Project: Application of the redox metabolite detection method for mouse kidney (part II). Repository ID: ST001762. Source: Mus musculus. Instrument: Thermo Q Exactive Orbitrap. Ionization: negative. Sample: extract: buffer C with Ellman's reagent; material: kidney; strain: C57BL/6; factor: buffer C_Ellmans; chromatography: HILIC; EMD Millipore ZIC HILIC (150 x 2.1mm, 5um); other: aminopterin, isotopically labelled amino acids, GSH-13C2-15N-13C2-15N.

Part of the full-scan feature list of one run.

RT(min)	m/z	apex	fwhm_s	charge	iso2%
4.61	228.951	2.3e5	12	-	-
4.61	358.198	1.4e5	9	-	-
4.64	319.003	1.0e6	20	-	-
4.64	155.000	8.8e5	28	-	-
4.64	561.991	8.2e5	17	-	-
4.64	147.066	6.1e5	15	-	-
4.64	116.960	4.8e5	73	-	-
4.64	395.008	4.6e5	15	-	-
4.64	146.054	4.4e5	7	-	-
4.64	379.979	4.0e5	22	-	-
4.64	165.997	3.9e5	20	-	-
4.64	530.018	3.1e5	6	-	-
4.64	117.056	2.4e5	7	-	-
4.64	264.161	2.1e5	9	-	-
4.64	258.023	1.7e5	7	-	-
4.64	378.971	1.7e5	10	-	-
4.64	297.153	1.3e5	7	-	-
4.64	247.011	1.1e5	12	-	-
4.66	380.987	1.3e6	43	-	-
4.66	158.998	1.2e6	25	-	-
4.66	106.996	9.4e5	33	-	-
4.66	183.000	8.0e5	45	-	-
4.66	288.918	7.2e5	10	-	-
4.66	181.051	6.0e5	22	-	-
4.66	265.148	4.3e5	5	-	-
4.66	556.327	3.1e5	10	-	-
4.66	233.986	2.5e5	7	-	-
4.66	174.077	2.5e5	6	-	-
4.66	84.331	2.3e5	26	-	-
4.66	255.032	1.8e5	4	-	-
4.66	114.936	1.8e5	9	-	-
4.69	394.931	6.6e5	13	-	-
4.69	458.903	5.0e5	12	-	-
4.69	168.003	4.4e5	25	-	-
4.69	344.036	3.6e5	8	-	-
4.69	427.941	2.9e5	27	-	-
4.69	153.988	2.7e5	6	-	-
4.69	258.004	2.2e5	6	-	-
4.69	394.757	2.1e5	10	-	-
4.69	395.054	2.0e5	4	-	-
4.69	399.960	1.9e5	6	-	-
4.69	320.007	1.6e5	9	-	-
4.69	168.984	1.4e5	7	-	-
4.71	277.944	2.8e5	7	-	-
4.71	366.987	1.4e5	7	-	-
4.71	269.039	8.5e5	29	1	-
4.71	199.170	8.1e5	95	-	-
4.71	126.986	7.0e5	28	-	-
4.71	182.995	6.0e5	19	-	-
4.71	179.056	2.7e5	9	-	-
4.71	417.097	2.1e5	15	-	-
4.71	259.970	1.7e5	9	-	-
4.71	287.923	1.6e5	10	-	-
4.71	325.998	1.4e5	4	-	-
4.73	395.181	1.3e5	12	-	-
4.73	170.020	8.2e5	26	-	-
4.73	196.041	6.4e5	26	-	-
4.73	237.125	4.3e5	72	-	-
4.73	410.150	4.2e5	15	-	-
4.73	169.001	4.1e5	10	-	-
4.73	211.010	2.9e5	13	-	-
4.73	139.985	2.9e5	10	-	-
4.73	80.965	2.3e5	9	-	-
4.73	84.332	2.1e5	19	-	-
4.73	290.013	1.8e5	12	-	-
4.73	472.942	1.8e5	4	-	-
4.73	372.957	1.6e5	4	-	-
4.73	366.003	1.4e5	3	-	-
4.76	76.970	8.3e5	54	-	-
4.76	91.022	6.7e5	66	-	-
4.76	121.030	6.5e5	275	-	-
4.76	146.054	3.6e5	6	-	-
4.76	101.024	3.4e5	12	-	-
4.76	115.040	2.8e5	32	-	-
4.76	168.012	2.1e5	25	-	-
4.76	499.971	2.0e5	10	-	-
4.76	153.989	2.0e5	16	-	-
4.76	165.041	1.8e5	10	-	-
4.76	212.018	1.7e5	10	-	-
4.76	385.979	1.3e5	4	-	-
4.78	416.093	7.3e5	29	-	-
4.78	181.495	4.2e5	10	-	-
4.78	395.008	3.3e5	17	-	-
4.78	228.001	2.5e5	10	-	-
4.78	174.077	2.5e5	20	-	-
4.78	294.180	1.3e5	10	-	-
4.78	326.188	1.2e5	13	-	-
4.81	217.020	8.9e5	29	-	-
4.81	120.999	5.4e5	13	-	-
4.81	246.019	3.7e5	25	-	-
4.81	794.941	2.7e5	6	-	-
4.81	277.018	2.7e5	9	-	-
4.81	352.015	2.6e5	6	-	-
4.81	228.024	2.4e5	6	-	-
4.81	592.002	2.3e5	3	-	-
4.81	261.996	1.8e5	3	-	-
4.81	117.056	1.6e5	6	-	-
4.83	254.698	6.3e5	42	-	-
4.83	230.019	4.5e5	3	-	-
4.83	728.997	3.5e5	12	-	-
